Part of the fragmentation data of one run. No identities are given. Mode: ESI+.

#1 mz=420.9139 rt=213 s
strong (>30%): 110.0711 129.1008 188.0685 204.1327
medium (5-30%): 84.0783 99.0544 104.0580 116.0690 146.0606 156.0795 166.0634 181.1006 182.1021 187.1464 191.1301 205.1358 207.1052 209.0917 209.1362 354.8664 390.7223 394.1669

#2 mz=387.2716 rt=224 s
strong (>30%): 84.0808 110.0704 120.0434 129.1011 162.0756 163.0762 188.0595 224.1303 225.1711 252.0723 253.0745 387.2731
medium (5-30%): 107.0464 148.0612 152.0568 155.0843 167.0768 192.0484 235.0645 236.1388 254.0798 271.1709

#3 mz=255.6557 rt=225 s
strong (>30%): 110.0712 156.0768
medium (5-30%): 83.0618 93.0449 95.0592 111.0733 129.1019 166.0615
weak (<5%): 98.0607 120.0796 157.0828 164.1165

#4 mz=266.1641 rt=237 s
strong (>30%): 123.0443 222.1127
medium (5-30%): 112.1122 124.0474 165.0546 223.1151
weak (<5%): 137.0588

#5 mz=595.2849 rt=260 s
strong (>30%): 110.0750 129.1024 136.0761 147.0764 163.0381
medium (5-30%): 84.0840 120.0800 145.0273 159.1106 164.0446 165.1019 177.0531 185.0922 195.1127 201.1191 233.1624 413.2010 462.2605 473.2495 502.2978 573.2999 590.3232

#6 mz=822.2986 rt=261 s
strong (>30%): 142.0854 160.0961 177.0537
medium (5-30%): 125.0588 145.0262 161.0992 178.0567 322.1450 339.1058 822.3016
weak (<5%): 304.1376 321.0913 322.0952

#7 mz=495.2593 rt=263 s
strong (>30%): 84.0791 86.0945 129.0999 136.0737 173.1251 175.1159
medium (5-30%): 85.0881 102.0523 110.0719 125.0705 163.0350 169.1326 195.0862 199.1049 201.1225 216.0600 227.1008 229.1409 237.1207 262.0679 269.1649 487.3311

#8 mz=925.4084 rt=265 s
strong (>30%): 120.0800 165.1016 276.1330 405.1732 522.2532
medium (5-30%): 129.1034 187.1129 229.1207 242.0837 247.1293 248.1338 259.1060 260.1070 260.1999 277.1380 357.1724 375.1898 388.1459 406.1775 505.2344 523.2571 759.3421

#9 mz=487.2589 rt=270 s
strong (>30%): 136.0752 156.0770 173.1286
medium (5-30%): 101.0707 110.0714 128.1072 129.1018 143.0813 174.1327 200.1029 201.1232 207.1127 235.1071 243.1452 269.1610 271.1398 272.1593 292.1283 335.1696 340.1985 363.1652 434.2020

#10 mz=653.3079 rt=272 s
strong (>30%): 129.1018 136.0750 183.1115 201.1236 229.1171 385.2557 556.3197
medium (5-30%): 175.1177 177.0573 183.1533 184.1111 191.1066 199.1075 202.1277 211.1066 222.1091 279.0958 288.1549 298.1667 342.0930 368.2300 391.2014

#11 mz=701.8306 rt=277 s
strong (>30%): 199.1069 227.1020 701.8297
medium (5-30%): 129.1021 133.0995 136.0744 147.0438 175.1192 187.1423 200.1075 201.1190 228.1053 229.1161 315.1266 326.1735 327.1721 368.2269 385.2496 489.2332 556.3160 557.3195 671.3420

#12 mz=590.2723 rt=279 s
strong (>30%): 86.0971 110.0713 120.0825 129.1018 136.0739 323.0926 374.7544
medium (5-30%): 130.0511 157.1299 166.0599 169.1332 173.0923 175.1220 177.0538 181.0962 185.0982 200.1380 226.1175 244.1639 534.2346 575.2718 590.2725

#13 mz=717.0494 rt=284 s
strong (>30%): 129.1011 171.1489 199.1435 330.1395
medium (5-30%): 102.0533 110.0740 136.0747 172.0721 173.1286 177.0537 186.1239 201.1225 216.0951 257.1970 276.1679 300.1950 349.0855 363.1885 389.2521 390.1283 429.2133 467.1117

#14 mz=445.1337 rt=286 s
strong (>30%): 145.0281 177.0547
medium (5-30%): 86.0953 117.0327 120.0793 129.1019 136.0750 146.0315 178.0583
weak (<5%): 84.0814 343.1609

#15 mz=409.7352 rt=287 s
strong (>30%): 123.0461 222.1146 293.1892
medium (5-30%): 110.0233 110.0724 112.1145 113.0725 120.0826 129.1052 129.1404 136.0786 137.0827 141.1082 156.0813 163.0376 165.0587 166.0636 221.1054 223.1198 225.1693 243.0701 267.0728

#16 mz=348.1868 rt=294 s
strong (>30%): 123.0443 222.1127
medium (5-30%): 124.0468 165.0545 223.1154 293.1860
weak (<5%): 112.1120 137.0592

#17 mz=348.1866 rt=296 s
strong (>30%): 123.0443 222.1126
medium (5-30%): 112.1122 124.0474 165.0546 223.1158 293.1859

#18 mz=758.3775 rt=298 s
strong (>30%): 183.1499 211.1438 227.1034 326.1711 340.1836 385.2549 556.3206 702.3333 758.3777
medium (5-30%): 129.1030 136.0750 175.1206 199.1077 201.1241 226.1574 327.1743 368.2318 411.2597 439.2536 557.3292 574.3244 701.8312

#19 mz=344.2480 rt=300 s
strong (>30%): 86.0957 163.0358 185.1608
medium (5-30%): 117.0299 120.0788 123.0414 132.0998 135.0416 145.0255 165.0514 186.1657 213.1551 222.1080 231.1669 293.1786
weak (<5%): 87.0984 232.1654

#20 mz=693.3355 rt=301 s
strong (>30%): 222.1082 293.1808 693.3353
medium (5-30%): 163.0359 220.0918 223.1110 294.1832 531.3062 532.3082
weak (<5%): 221.1251 455.2070 513.2961

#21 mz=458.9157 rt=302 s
strong (>30%): 110.0684 120.0781 129.0992 130.0831 187.1037 207.1085 266.1547
medium (5-30%): 84.0790 86.0949 147.1096 166.0564 183.1461 185.1609 215.0966 226.1137 234.1182 251.1450 294.1737 313.1422 326.1646 381.2053 389.2284

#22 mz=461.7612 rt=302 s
strong (>30%): 86.0951 110.0690 120.0780 129.0992 166.0572 187.1028 251.1444 266.1539
medium (5-30%): 84.0787 114.0532 130.0837 131.0453 143.1141 147.1086 185.1614 207.1073 215.0972 223.1501 256.1577 294.1736 379.2334 389.2292

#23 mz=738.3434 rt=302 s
strong (>30%): 136.0719 201.1173 555.3477
medium (5-30%): 120.0792 129.0996 156.0968 157.1289 183.1097 189.1188 211.1043 229.1114 233.1442 251.0975 279.0920 303.0440 345.2180 392.1648 556.3535 557.3527 623.2902 726.4067 727.4091

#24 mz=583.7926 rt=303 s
strong (>30%): 222.1076 583.7908
medium (5-30%): 123.0411 129.0992 136.0724 165.0503 221.0986 223.1104 236.1236 293.1792 347.1693 382.7042 383.2063 457.7184 458.2201
weak (<5%): 310.2067 464.7271

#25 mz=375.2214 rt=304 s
strong (>30%): 129.0991 136.0723 172.1108 217.1314
medium (5-30%): 84.0802 86.0943 98.0218 99.0891 104.0510 127.0828 132.1010 141.0979 146.0561 147.0408 159.0865 169.0922 186.1175 224.1683 270.1740 273.1153 292.1576 373.2711

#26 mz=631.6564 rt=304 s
strong (>30%): 120.0776 129.0983 130.0461 147.0745 185.1613 187.1045 326.1646 570.3099
medium (5-30%): 84.0775 136.0716 183.1453 207.1068 215.0993 226.1151 228.1262 263.1685 276.1640 284.1183 293.1785 374.1928 430.7362 590.3121

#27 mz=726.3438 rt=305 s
strong (>30%): 129.0979 130.0458 147.0716 185.1605 376.7254 448.2325 570.3065 571.3074 590.3088 649.3481
medium (5-30%): 86.0944 120.0775 187.1024 213.1528 276.1632 284.1144 326.1617 334.1815 334.6820 491.2504 502.2831 683.3129

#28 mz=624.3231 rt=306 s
strong (>30%): 622.0096
medium (5-30%): 136.0711 393.9579 477.9746 539.9902
weak (<5%): 475.9797 558.0017

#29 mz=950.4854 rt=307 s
strong (>30%): 177.0517 286.1337 452.2037 470.2150 950.4867
medium (5-30%): 147.0404 178.0535 185.0904 197.0871 215.0990 256.1234 268.1240 287.1342 331.0732 339.1027 369.1700 387.1801 471.2188 485.1556 583.2964 601.3035 601.3591

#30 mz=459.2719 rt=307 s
strong (>30%): 86.0968 120.0799 129.0999 136.0737 159.0909 169.1297 173.1231 185.0908 187.1048 197.1251 201.1189 222.1097 231.1671
medium (5-30%): 110.0689 113.0667 157.0921 163.0362 175.1138 215.0981 216.1012 229.1097 265.1453

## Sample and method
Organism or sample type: Solanum tuberosum
Acquired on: maXis Impact
Run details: treatment: Baked; method: C18 reversed-phase, positive polarity, maXis Impact; flesh color: White; material: potato tuber; strain: Russet Burbank
Title: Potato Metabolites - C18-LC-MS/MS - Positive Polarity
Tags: Potato metabolites
